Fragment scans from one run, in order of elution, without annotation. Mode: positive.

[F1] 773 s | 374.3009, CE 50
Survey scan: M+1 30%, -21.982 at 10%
214.0254  100.0
196.2509  89.7
79.9008  87.1
51.9647  84.1

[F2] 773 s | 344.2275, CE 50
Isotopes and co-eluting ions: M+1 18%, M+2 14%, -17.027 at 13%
81.0335  100.0
184.0727  73.2
125.0002  72.7
338.3023  70.3
56.0281  65.4
57.0436  64.4

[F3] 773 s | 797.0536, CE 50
1927.1372  100.0
1102.5765  95.7

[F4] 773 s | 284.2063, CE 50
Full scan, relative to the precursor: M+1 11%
80.3944  100.0
87.1227  96.1
124.5675  94.8
214.7571  93.3
82.1437  92.6
96.1513  91.3
73.4134  84.5
94.4002  83.8

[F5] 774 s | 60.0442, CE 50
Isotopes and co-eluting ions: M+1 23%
60.0443  100.0
43.0178  35.8
42.0338  2.3
52.9820  0.9

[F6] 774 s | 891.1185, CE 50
465.1248  100.0

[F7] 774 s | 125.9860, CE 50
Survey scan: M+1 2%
108.0446  100.0
94.6978  36.1
58.3044  34.0
80.0494  30.7
46.0864  30.5
120.6276  28.4
80.4907  27.9
106.5494  25.2
69.5949  24.7
85.4982  24.1

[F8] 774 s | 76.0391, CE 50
76.0395  100.0
63.2118  62.5
43.6437  56.5

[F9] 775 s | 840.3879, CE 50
110.0716  100.0
129.1024  59.7
120.0813  50.8
135.9726  41.5
555.5967  37.0
455.8571  36.5

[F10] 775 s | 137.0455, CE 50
137.0459  100.0
137.0583  12.7

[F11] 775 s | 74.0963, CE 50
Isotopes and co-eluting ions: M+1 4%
74.0964  100.0
46.0651  11.0

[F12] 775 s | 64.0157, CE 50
58.7409  100.0
47.3933  95.1

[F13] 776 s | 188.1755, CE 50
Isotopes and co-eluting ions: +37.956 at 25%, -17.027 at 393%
130.8862  100.0
133.9118  95.4
170.0141  92.0
188.1775  91.0
91.1149  85.1
74.1053  83.7
178.8856  82.5
161.9489  80.1
51.9716  79.5
62.0840  78.6

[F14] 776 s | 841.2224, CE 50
1105.7334  100.0
2059.8787  95.8
1949.6652  90.4
2004.9504  88.7
923.5007  81.7

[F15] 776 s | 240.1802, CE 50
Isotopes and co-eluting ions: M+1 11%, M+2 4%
220.9250  100.0
215.1331  83.7
177.9268  76.1
132.1443  74.5
176.7819  73.5
59.9320  72.7
178.0801  71.2
57.0421  70.7
171.0682  70.3
223.0136  69.8

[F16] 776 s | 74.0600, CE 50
46.0651  100.0
74.0599  5.6

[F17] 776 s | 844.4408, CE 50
470.1538  100.0
717.0444  92.1
631.0676  89.6
551.5742  87.8
834.1232  87.3
561.0800  85.8
489.6250  83.7
708.7050  83.3
449.5332  81.5
833.6877  80.7

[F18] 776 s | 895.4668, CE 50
110.0714  100.0
100.0085  51.8
229.7431  51.6
113.8583  47.8
242.0140  47.4

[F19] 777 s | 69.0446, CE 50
69.0445  100.0
51.9166  12.3
44.9182  10.5

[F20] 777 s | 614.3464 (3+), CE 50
1074.0348  100.0
881.0503  96.7
1607.0739  93.7
750.1943  93.0
1453.2344  85.7
467.6567  85.5
228.4357  85.3
155.9128  85.2
1435.1555  84.9
564.0307  84.6

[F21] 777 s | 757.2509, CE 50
521.2040  100.0
610.0026  95.9
454.1087  86.5

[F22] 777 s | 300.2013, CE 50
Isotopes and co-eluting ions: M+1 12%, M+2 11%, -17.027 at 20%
111.2143  100.0
53.4504  89.6
50.2501  88.5
75.0977  84.3

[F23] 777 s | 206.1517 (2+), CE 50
206.1518  100.0
58.0652  50.9
84.0807  45.8
94.6536  37.6
154.6706  37.6
94.5153  35.8
381.1109  35.4
67.4570  33.7
94.5800  33.5
136.0150  33.2

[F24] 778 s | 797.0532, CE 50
488.6250  100.0
608.7180  92.8

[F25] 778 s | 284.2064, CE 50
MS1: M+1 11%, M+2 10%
70.1749  100.0
62.3592  88.3
154.7864  86.0
50.4083  80.2

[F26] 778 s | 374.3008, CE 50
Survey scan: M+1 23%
244.4155  100.0
96.6632  89.4
74.7503  89.0
64.4200  83.7
103.6847  82.7
134.1923  82.0
290.9979  77.7
303.1331  76.9
70.3239  76.4

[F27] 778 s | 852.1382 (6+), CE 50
623.8039  100.0
478.2243  74.1

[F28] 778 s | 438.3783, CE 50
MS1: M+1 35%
94.0212  100.0
164.6555  94.7
88.6835  92.0
209.5793  90.8
382.6479  88.1
103.0960  84.3
157.0482  84.3
67.4824  81.4

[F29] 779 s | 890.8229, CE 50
654.3661  100.0
767.4523  85.0
866.5285  73.8
621.3518  54.0
400.1671  45.5

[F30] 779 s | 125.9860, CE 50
108.0447  100.0
123.0979  43.4
64.0076  43.1

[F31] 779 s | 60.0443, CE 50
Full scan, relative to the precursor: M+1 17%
60.0443  100.0
43.0178  37.2
42.0338  1.1
40.0176  0.9

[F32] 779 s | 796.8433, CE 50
546.1389  100.0
426.7938  98.2
532.8264  93.0
759.0584  89.5
424.1953  87.6
680.5172  85.6
789.9435  84.2
599.8618  81.9
572.3386  81.7
650.6671  80.7

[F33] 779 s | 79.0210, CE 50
79.0211  100.0
63.9978  24.8

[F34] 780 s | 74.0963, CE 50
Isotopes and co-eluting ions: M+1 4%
74.0964  100.0
46.0651  11.3

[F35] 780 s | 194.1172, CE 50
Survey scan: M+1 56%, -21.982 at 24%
135.0440  100.0
194.1174  53.7
58.0651  28.4
107.0494  19.7
67.9348  6.7

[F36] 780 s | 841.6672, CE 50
767.4402  100.0
654.3586  71.1
781.8516  61.7
678.0967  50.0

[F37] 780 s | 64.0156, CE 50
63.3108  100.0

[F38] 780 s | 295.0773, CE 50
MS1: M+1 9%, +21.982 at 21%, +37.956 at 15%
138.1712  100.0
284.1668  95.0
75.6625  90.6
126.9624  90.1

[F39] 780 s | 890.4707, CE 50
767.4468  100.0
654.3597  51.6
484.5663  40.7
615.7599  34.4

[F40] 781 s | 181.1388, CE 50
74.0785  100.0
61.0589  38.6
181.1391  29.3
121.0872  27.7
135.1138  10.9
164.1128  8.3
76.0942  5.5
117.1045  2.7

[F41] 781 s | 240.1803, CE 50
228.4308  100.0
90.9298  87.6
102.2295  81.4
108.0628  77.5
149.5363  72.5
204.0602  70.5

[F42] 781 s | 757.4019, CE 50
757.3596  100.0
950.6313  92.6
893.0609  91.0
823.4434  90.7
1056.1671  89.6

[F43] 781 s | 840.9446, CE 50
767.4484  100.0
654.3618  89.3
772.4270  87.6

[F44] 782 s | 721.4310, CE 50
110.0713  100.0
84.0807  58.5
340.7696  50.2
501.1231  50.2
110.0592  46.3
305.7721  42.4
631.3040  41.1

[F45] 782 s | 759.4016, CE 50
110.0718  100.0
84.0808  58.2
86.0963  55.7
129.1023  49.4
393.4542  32.8
611.3628  31.9
123.0919  30.9

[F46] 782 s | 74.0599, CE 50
46.0651  100.0
74.0604  6.2

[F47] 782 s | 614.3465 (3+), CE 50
698.5655  100.0
1529.6311  92.9
723.2784  87.5
1832.8593  86.5
389.3496  86.1
295.1980  81.9
606.7791  81.0
419.6300  77.5
227.4544  75.2
188.5615  71.7

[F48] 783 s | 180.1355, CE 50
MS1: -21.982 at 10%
73.0754  100.0
74.0787  83.0
61.0591  73.7
180.1351  30.1
80.8893  26.1
120.0841  25.9
135.0181  24.2
80.0932  23.3
63.0624  22.8

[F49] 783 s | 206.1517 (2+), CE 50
206.1523  100.0
58.0650  41.8
51.1441  32.7
83.3320  30.2
52.1256  29.9
84.0805  28.1
93.3866  27.0
88.8052  26.1
52.4522  25.8
199.4818  24.2

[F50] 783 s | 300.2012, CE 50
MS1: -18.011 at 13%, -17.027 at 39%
107.3777  100.0
201.0591  94.1
80.8488  91.7
86.0177  90.2
161.7711  90.2
99.3437  89.4
64.9774  86.2
275.6409  85.7
83.4412  84.6

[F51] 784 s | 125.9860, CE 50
108.0444  100.0
84.9599  29.5
94.0642  25.7

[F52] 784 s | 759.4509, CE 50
110.0715  100.0
86.0965  53.6
120.0810  40.8
84.0808  32.6
648.6675  28.9
633.1298  28.8
196.2014  26.2
507.2100  25.9

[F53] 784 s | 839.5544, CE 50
636.4058  100.0
372.9506  85.3
144.4633  82.9
117.1633  73.2
343.5894  72.6

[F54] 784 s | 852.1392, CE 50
110.0713  100.0
168.4565  40.0
217.4869  30.5
129.1027  28.4

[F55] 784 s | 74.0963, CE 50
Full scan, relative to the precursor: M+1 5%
74.0964  100.0
46.0651  10.9

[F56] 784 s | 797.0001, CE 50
654.3622  100.0
458.8352  79.2
629.8868  77.1
403.6017  73.0
597.1932  71.9
452.6005  70.6
491.8065  70.4
449.6129  68.2
747.2120  64.5
416.5021  63.6

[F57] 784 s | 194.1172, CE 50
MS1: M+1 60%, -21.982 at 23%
135.0441  100.0
194.1174  56.4
58.0650  33.3
107.0493  26.3
54.0525  7.8

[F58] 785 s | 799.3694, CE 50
673.7510  100.0

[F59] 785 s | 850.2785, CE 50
110.0718  100.0
489.5645  44.0
129.1022  43.4
120.0814  40.5
247.0845  38.0
579.8271  35.2

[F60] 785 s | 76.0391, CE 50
69.2551  100.0
61.8038  97.3
70.0554  95.4
48.7893  92.1
43.1694  90.9
76.0395  89.4
52.8179  87.9
71.1903  86.3
46.8018  85.6
42.5520  83.8

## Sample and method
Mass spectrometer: Thermo Orbitrap Exploris 240
Sample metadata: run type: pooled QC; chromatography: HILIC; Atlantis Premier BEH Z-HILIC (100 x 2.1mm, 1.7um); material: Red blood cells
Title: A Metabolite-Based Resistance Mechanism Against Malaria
